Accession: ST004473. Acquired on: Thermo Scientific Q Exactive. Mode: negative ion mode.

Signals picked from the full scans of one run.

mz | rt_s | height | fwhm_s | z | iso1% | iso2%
396.348 | 134 | 6.2e6 | 6 | 1 | 27 | 5
402.301 | 134 | 2.1e6 | 5 | 1 | 31 | -
655.474 | 134 | 5.1e6 | 3 | 1 | 46 | -
337.311 | 135 | 3.9e6 | 5 | 1 | 23 | -
355.264 | 135 | 3.7e6 | 5 | 1 | 28 | -
339.327 | 135 | 2.8e6 | 5 | 1 | 24 | -
327.233 | 136 | 3.0e8 | 5 | 1 | 25 | 3
769.503 | 136 | 1.4e7 | 6 | - | - | -
363.327 | 136 | 2.8e6 | 5 | 1 | 29 | -
771.512 | 136 | 2.2e6 | 6 | - | - | -
333.280 | 136 | 1.9e6 | 5 | 1 | 22 | -
331.264 | 136 | 2.2e7 | 5 | 1 | 26 | 3
631.473 | 136 | 7.2e6 | 3 | 1 | 44 | -
311.295 | 136 | 6.9e6 | 4 | 1 | 28 | -
357.280 | 136 | 2.1e6 | 5 | 1 | 30 | -
368.317 | 136 | 2.0e6 | 5 | 1 | 24 | -
329.249 | 136 | 4.9e7 | 5 | 1 | 25 | 3
309.280 | 136 | 2.6e7 | 5 | 1 | 21 | -
381.337 | 136 | 5.1e6 | 5 | 1 | 20 | -
283.115 | 136 | 3.9e6 | 2 | 1 | 18 | -
267.088 | 136 | 2.8e6 | 6 | - | - | -
269.140 | 137 | 1.8e6 | 6 | - | - | -
303.233 | 137 | 4.6e8 | 5 | 1 | 22 | 2
607.473 | 137 | 6.8e6 | 3 | 1 | 40 | -
611.505 | 137 | 4.7e6 | 3 | 1 | 41 | -
613.521 | 137 | 1.9e6 | 2 | 1 | 46 | -
283.120 | 137 | 1.8e6 | 2 | - | - | -
297.280 | 137 | 1.2e7 | 5 | 1 | 21 | -
587.505 | 137 | 1.1e7 | 4 | 1 | 43 | -
305.249 | 138 | 3.5e7 | 5 | 1 | 22 | -
307.264 | 138 | 2.3e7 | 5 | 1 | 24 | -
301.217 | 138 | 1.8e7 | 5 | 1 | 19 | -
246.008 | 138 | 2.0e6 | 7 | - | - | -
248.024 | 138 | 9.6e7 | 4 | 1 | 9 | 5
379.252 | 138 | 2.8e6 | 6 | - | - | -
156.996 | 138 | 2.5e6 | 3 | - | - | -
110.976 | 138 | 1.5e7 | 3 | - | - | -
287.611 | 138 | 3.3e6 | 6 | 2 | 34 | -
283.264 | 139 | 1.1e9 | 6 | 1 | 20 | 2
339.290 | 139 | 1.1e7 | 6 | - | - | -
295.264 | 139 | 3.3e6 | 5 | - | - | -
255.366 | 139 | 2.9e6 | 2 | - | - | -
281.249 | 139 | 2.5e8 | 5 | 1 | 20 | -
567.536 | 139 | 2.5e7 | 5 | 1 | 40 | 8
563.505 | 139 | 9.3e6 | 5 | 1 | 38 | -
565.521 | 139 | 8.4e6 | 4 | 1 | 50 | -
585.489 | 139 | 3.1e6 | 4 | 1 | 50 | -
353.306 | 139 | 2.5e6 | 5 | 1 | 24 | -
343.285 | 139 | 1.6e7 | 6 | 1 | 21 | -
271.192 | 139 | 8.5e6 | 5 | 1 | 19 | -
241.072 | 139 | 3.8e6 | 5 | 1 | 15 | -
367.285 | 139 | 3.5e6 | 5 | 1 | 22 | -
559.473 | 139 | 3.4e6 | 4 | 1 | 37 | -
340.294 | 139 | 3.0e6 | 5 | - | - | -
279.233 | 140 | 2.7e8 | 5 | 1 | 20 | -
539.504 | 140 | 1.7e7 | 4 | 1 | 42 | 9
119.035 | 140 | 5.9e6 | 4 | - | - | -
561.489 | 140 | 2.5e6 | 3 | - | - | -
583.473 | 140 | 2.5e6 | 4 | 1 | 46 | -
269.249 | 140 | 2.1e7 | 6 | 1 | 19 | 2
283.111 | 140 | 8.5e6 | 4 | 3 | 29 | -
341.270 | 140 | 5.2e6 | 5 | 1 | 28 | -
535.473 | 140 | 4.3e6 | 4 | 1 | 39 | -
537.489 | 140 | 4.1e6 | 4 | 1 | 37 | -
288.620 | 140 | 3.9e6 | 6 | - | - | -
283.082 | 140 | 3.9e6 | 7 | 1 | 19 | -
425.327 | 140 | 3.2e6 | 5 | - | - | -
447.134 | 140 | 2.9e6 | 5 | - | - | -
267.233 | 140 | 2.4e6 | 5 | - | - | -
255.233 | 140 | 6.1e8 | 5 | 1 | 17 | -
315.254 | 140 | 9.7e6 | 5 | 1 | 20 | -
511.473 | 140 | 6.1e6 | 4 | 1 | 37 | 9
285.207 | 140 | 4.7e6 | 5 | - | - | -
253.218 | 141 | 9.0e6 | 5 | 1 | 16 | -
311.259 | 141 | 5.8e6 | 5 | 1 | 22 | -
277.217 | 141 | 5.1e6 | 6 | - | - | -
241.217 | 142 | 5.4e6 | 5 | 1 | 16 | -
283.420 | 142 | 5.2e6 | 3 | 1 | 19 | -
339.254 | 142 | 4.0e6 | 5 | 1 | 25 | -
297.244 | 142 | 3.6e7 | 5 | 1 | 20 | 2
696.316 | 142 | 2.4e6 | 8 | - | - | -
343.228 | 142 | 2.2e6 | 5 | 1 | 28 | -
353.270 | 142 | 2.5e6 | 6 | 1 | 31 | -
227.202 | 142 | 7.1e6 | 5 | - | - | -
325.239 | 142 | 5.6e6 | 5 | 1 | 23 | -
383.280 | 142 | 5.0e6 | 6 | 1 | 28 | -
213.186 | 142 | 3.5e6 | 5 | 1 | 14 | -
293.176 | 142 | 2.8e6 | 4 | 1 | 24 | -
231.087 | 143 | 2.0e6 | 7 | - | - | -
695.312 | 143 | 5.9e6 | 8 | - | - | -
283.229 | 143 | 3.4e6 | 3 | - | - | -
173.118 | 143 | 2.9e6 | 5 | 1 | 12 | -
296.617 | 143 | 2.2e6 | 5 | 2 | 36 | -
187.134 | 143 | 2.0e6 | 8 | - | - | -
367.249 | 143 | 1.9e6 | 7 | 1 | 27 | -
129.056 | 144 | 5.2e6 | 6 | - | - | -
243.087 | 144 | 2.1e6 | 9 | - | - | -
199.170 | 144 | 6.8e6 | 5 | 1 | 12 | -
244.138 | 144 | 2.2e6 | 5 | - | - | -
273.098 | 145 | 5.5e6 | 8 | - | - | -
269.212 | 145 | 1.6e7 | 5 | 1 | 17 | -
165.041 | 146 | 7.1e6 | 7 | 1 | 5 | 6
299.259 | 146 | 5.5e6 | 6 | 1 | 20 | -
185.155 | 146 | 2.4e6 | 5 | - | - | -
461.250 | 146 | 2.5e6 | 6 | 2 | 53 | -
289.129 | 146 | 7.7e6 | 6 | - | - | -
257.140 | 146 | 3.8e6 | 6 | 1 | 15 | -
355.249 | 146 | 2.1e6 | 8 | 1 | 22 | -
315.181 | 146 | 2.1e6 | 8 | - | - | -
255.197 | 147 | 4.4e7 | 5 | 1 | 16 | 1
311.223 | 147 | 4.4e6 | 8 | - | - | -
275.114 | 147 | 2.5e6 | 6 | - | - | -
229.145 | 147 | 1.0e7 | 5 | 1 | 14 | -
297.207 | 147 | 3.5e6 | 6 | - | - | -
313.079 | 148 | 7.6e6 | 5 | - | - | -
243.160 | 148 | 5.8e6 | 4 | 1 | 15 | -
205.160 | 148 | 3.2e6 | 5 | 1 | 17 | -
283.192 | 148 | 8.2e6 | 5 | 1 | 18 | -
341.234 | 148 | 7.2e6 | 6 | 1 | 21 | -
171.139 | 148 | 5.7e6 | 4 | 1 | 10 | -
80.917 | 148 | 4.9e6 | 1 | - | - | -
281.176 | 148 | 2.0e6 | 6 | - | - | -
78.919 | 148 | 6.8e6 | 1 | - | - | -
641.573 | 148 | 2.3e6 | 6 | 1 | 42 | -
329.233 | 148 | 2.2e6 | 5 | 1 | 22 | -
273.135 | 149 | 9.2e6 | 7 | 1 | 17 | -
271.228 | 149 | 3.2e6 | 5 | 1 | 20 | -
327.219 | 149 | 1.8e6 | 16 | - | - | -
253.145 | 150 | 4.7e6 | 6 | - | - | -
241.181 | 150 | 3.7e6 | 5 | - | - | -
413.291 | 150 | 3.1e6 | 7 | 1 | 32 | -
325.202 | 150 | 2.5e6 | 9 | - | - | -
389.532 | 150 | 4.5e6 | 3 | 1 | 22 | -
211.134 | 150 | 2.9e6 | 12 | - | - | -
434.266 | 150 | 7.9e6 | 6 | 1 | 27 | -
445.353 | 150 | 4.2e6 | 6 | 1 | 31 | -
613.542 | 150 | 3.1e6 | 9 | - | - | -
419.328 | 150 | 2.3e7 | 8 | - | - | -
439.225 | 150 | 1.5e7 | 5 | 1 | 23 | -
374.245 | 150 | 5.5e6 | 6 | - | - | -
417.052 | 150 | 4.9e6 | 4 | 1 | 25 | -
369.302 | 150 | 2.7e6 | 7 | - | - | -
157.123 | 151 | 4.6e6 | 6 | - | - | -
437.227 | 151 | 1.4e7 | 6 | - | - | -
403.306 | 151 | 7.4e6 | 8 | - | - | -
390.049 | 151 | 2.0e6 | 2 | - | - | -
357.302 | 151 | 1.9e6 | 6 | - | - | -
78.919 | 151 | 3.3e7 | 8 | - | - | -
420.297 | 151 | 7.1e6 | 6 | - | - | -
394.281 | 151 | 5.2e6 | 6 | - | - | -
246.992 | 151 | 3.6e6 | 6 | - | - | -
80.917 | 152 | 3.7e7 | 8 | - | - | -
512.269 | 152 | 6.1e6 | 4 | 1 | 43 | -
223.028 | 152 | 4.4e6 | 7 | - | - | -
371.244 | 152 | 3.6e6 | 8 | 1 | 26 | -
417.322 | 152 | 6.1e8 | 8 | 1 | 26 | -
227.165 | 152 | 8.6e6 | 5 | - | - | -
555.273 | 152 | 7.9e6 | 4 | 1 | 31 | -
395.274 | 152 | 7.0e6 | 6 | - | - | -
438.230 | 152 | 3.5e6 | 5 | - | - | -
420.330 | 152 | 2.9e6 | 8 | - | - | -
313.202 | 152 | 2.6e6 | 6 | - | - | -
509.288 | 152 | 2.2e6 | 4 | 1 | 45 | -
695.565 | 153 | 1.9e6 | 4 | 1 | 45 | -
311.169 | 153 | 1.8e6 | 5 | - | - | -
507.273 | 153 | 2.9e7 | 4 | 1 | 27 | -
393.278 | 153 | 2.2e7 | 6 | - | - | -
409.196 | 153 | 8.7e6 | 7 | 1 | 25 | 104
392.266 | 153 | 5.4e6 | 6 | - | - | -
202.091 | 153 | 4.8e6 | 5 | - | - | -
483.273 | 153 | 4.0e6 | 4 | 1 | 33 | 30
389.001 | 153 | 3.5e6 | 5 | - | - | -
110.976 | 153 | 3.2e6 | 9 | - | - | -
385.223 | 153 | 2.5e6 | 9 | - | - | -
116.929 | 153 | 2.2e6 | 7 | - | - | -
667.533 | 153 | 2.2e6 | 4 | 1 | 43 | -
343.213 | 153 | 2.0e6 | 12 | - | - | -
396.277 | 153 | 1.9e6 | 6 | - | - | -
357.228 | 153 | 1.8e6 | 13 | - | - | -
389.291 | 153 | 1.4e9 | 8 | 1 | 23 | 3
239.060 | 153 | 1.7e7 | 7 | - | - | -
389.049 | 153 | 1.2e7 | 5 | - | - | -
375.276 | 153 | 7.9e6 | 8 | 1 | 27 | -
248.998 | 153 | 5.1e6 | 5 | 1 | 11 | -
389.587 | 153 | 3.5e6 | 5 | 1 | 21 | -
240.059 | 153 | 2.4e6 | 6 | - | - | -
412.197 | 153 | 2.2e6 | 6 | - | - | -
329.270 | 153 | 2.0e6 | 7 | 1 | 28 | -
241.057 | 153 | 2.0e6 | 6 | - | - | -
381.193 | 153 | 1.8e6 | 5 | - | - | -
365.247 | 153 | 2.3e7 | 6 | 1 | 23 | 32
269.176 | 153 | 2.4e6 | 10 | - | - | -
399.239 | 153 | 2.1e6 | 10 | - | - | -
459.224 | 153 | 2.0e6 | 12 | - | - | -
166.051 | 154 | 5.5e6 | 8 | 1 | 11 | -
343.176 | 154 | 3.6e6 | 13 | - | - | -
297.098 | 154 | 2.3e6 | 6 | - | - | -
368.247 | 154 | 2.0e6 | 6 | - | - | -
283.119 | 154 | 4.9e6 | 10 | 1 | 16 | -
403.198 | 154 | 2.3e6 | 11 | - | - | -
